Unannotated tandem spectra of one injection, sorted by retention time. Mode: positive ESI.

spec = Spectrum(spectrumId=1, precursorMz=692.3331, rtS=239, msms=[(188.0682,30),(202.0844,19),(215.1186,22),(231.1085,38),(243.0495,17),(243.1128,20),(244.0986,34),(255.1087,48),(256.0963,100),(257.0894,30),(259.1033,20),(276.1297,27),(296.1712,20),(300.1330,55),(315.1385,17),(322.1808,18),(325.1567,42),(332.1517,27),(333.1498,18),(350.1688,34),(353.1486,36),(381.1698,18)])

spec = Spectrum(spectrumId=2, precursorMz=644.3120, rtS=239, msms=[(172.0745,22),(174.0504,21),(188.0902,22),(197.1000,15),(214.0843,29),(215.1145,35),(229.1302,33),(241.0907,23),(243.1125,64),(244.1159,25),(257.1268,61),(259.1139,16),(267.1153,20),(284.1377,15),(286.1262,27),(302.1494,100),(303.1498,18),(325.1503,65),(326.1582,35),(355.1978,24),(382.1703,41),(383.1770,25)])

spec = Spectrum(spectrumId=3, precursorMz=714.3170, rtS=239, msms=[(88.0048,40),(223.0931,39),(245.2296,37),(275.0768,34),(284.1259,36),(296.0000,35),(305.0886,35),(308.1067,35),(311.1397,38),(322.1079,40),(334.9469,46),(337.1464,69),(365.1424,100),(366.1487,40),(370.1593,39),(409.1499,41),(411.8276,35),(418.0959,38),(426.8260,38),(435.9039,40),(512.2184,36),(597.9518,41)])

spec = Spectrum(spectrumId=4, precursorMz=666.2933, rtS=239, msms=[(136.9649,16),(153.1914,18),(223.1020,19),(241.9182,18),(288.9302,15),(313.2146,17),(324.1246,31),(325.1191,16),(335.0780,15),(337.1462,55),(340.3011,15),(365.1431,100),(366.1433,33),(367.1473,19),(382.1918,20),(386.0264,16),(410.1611,46),(444.1205,15),(450.1282,15),(570.2363,15),(585.8122,15),(666.2936,33)])

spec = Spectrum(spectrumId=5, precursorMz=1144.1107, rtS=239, msms=[(103.1415,26),(112.9773,27),(128.9469,27),(131.1053,23),(223.0906,100),(223.1297,40),(224.0915,28),(225.8754,21),(239.8731,22),(259.0781,27),(338.1528,20),(379.0194,25),(508.1274,21),(607.4313,26),(638.3018,22),(682.1196,24),(714.2786,27),(872.6176,22),(943.9971,37),(947.3544,30),(966.6823,23),(1012.8671,26)])

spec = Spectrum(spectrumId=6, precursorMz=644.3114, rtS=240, msms=[(72.9458,13),(118.0665,14),(172.0805,18),(177.8868,13),(189.0961,17),(214.0864,62),(215.1152,20),(242.0774,16),(243.1113,67),(244.1121,22),(245.1206,17),(257.1258,83),(259.1056,13),(260.1373,30),(283.1136,14),(285.1190,41),(302.1487,100),(303.1492,27),(325.1560,50),(326.1554,29),(339.1371,13),(382.1731,36)])

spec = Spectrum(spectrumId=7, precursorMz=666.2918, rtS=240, msms=[(202.0969,16),(209.2095,22),(267.1104,33),(268.1037,13),(309.8036,16),(313.1011,15),(324.1255,38),(325.1212,23),(337.1521,50),(338.1605,16),(345.0135,15),(349.8960,14),(363.0364,14),(364.0957,20),(365.1435,100),(366.1542,36),(367.1490,17),(394.1805,27),(410.1628,24),(457.8449,13),(473.8424,14),(495.2660,30)])

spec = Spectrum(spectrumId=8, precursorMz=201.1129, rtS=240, msms=[(99.9345,38),(111.0429,100),(111.0897,43),(112.0020,43),(112.9879,27),(118.1205,32),(124.9885,26),(130.0069,57),(139.0155,51),(153.0658,34),(155.0744,50),(156.0824,23),(176.9694,35),(184.0287,33)])

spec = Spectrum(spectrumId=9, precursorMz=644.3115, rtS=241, msms=[(114.8810,36),(129.8821,40),(214.0831,34),(224.0903,35),(241.1204,41),(243.1149,35),(244.1183,56),(245.1168,33),(245.9753,32),(259.1344,32),(260.1375,35),(267.1137,32),(275.1398,34),(285.1217,76),(286.1326,33),(303.1396,37),(325.1585,100),(328.9059,37),(336.2781,47),(354.1708,51),(382.1673,47),(383.0643,38)])

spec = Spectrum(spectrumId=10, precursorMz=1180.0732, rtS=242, msms=[(216.2495,25),(226.9568,32),(233.7354,25),(255.1877,30),(259.0603,100),(259.1264,22),(260.0551,29),(260.1399,38),(343.2267,21),(361.1774,35),(363.0940,23),(538.0837,21),(538.4069,22),(617.8811,33),(650.9156,26),(768.6631,26),(777.2015,27),(777.7176,31),(822.6831,22),(890.6791,22),(892.1529,28),(944.0234,38)])

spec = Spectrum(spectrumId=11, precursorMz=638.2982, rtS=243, msms=[(130.0002,12),(208.0714,12),(231.0018,13),(232.0982,12),(245.1247,20),(250.1227,18),(263.1276,14),(267.1074,13),(275.3281,12),(294.1302,12),(294.1548,14),(309.9896,14),(337.1503,33),(338.1515,17),(365.1480,100),(366.1507,60),(410.1597,26),(428.8150,12),(439.1770,12),(439.2103,14),(499.2655,14),(638.3009,14)])

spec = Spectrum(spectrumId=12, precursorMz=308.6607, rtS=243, msms=[(98.0577,48),(120.0796,100),(127.0830,36),(128.1099,22),(132.0529,25),(144.0774,22),(149.0322,22),(154.0684,36),(168.0814,43),(172.0721,29),(172.8736,22),(173.0892,30),(180.0731,21),(195.0944,23),(205.0859,29),(213.1377,21),(214.0836,38),(229.1312,26),(245.1231,62),(253.1538,26),(270.1563,28),(274.1519,33)])

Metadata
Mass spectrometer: maXis
Sample: run type: standard; dose: 10 µM; extract: methanol
Project: NIH Pharmacologically Active Library
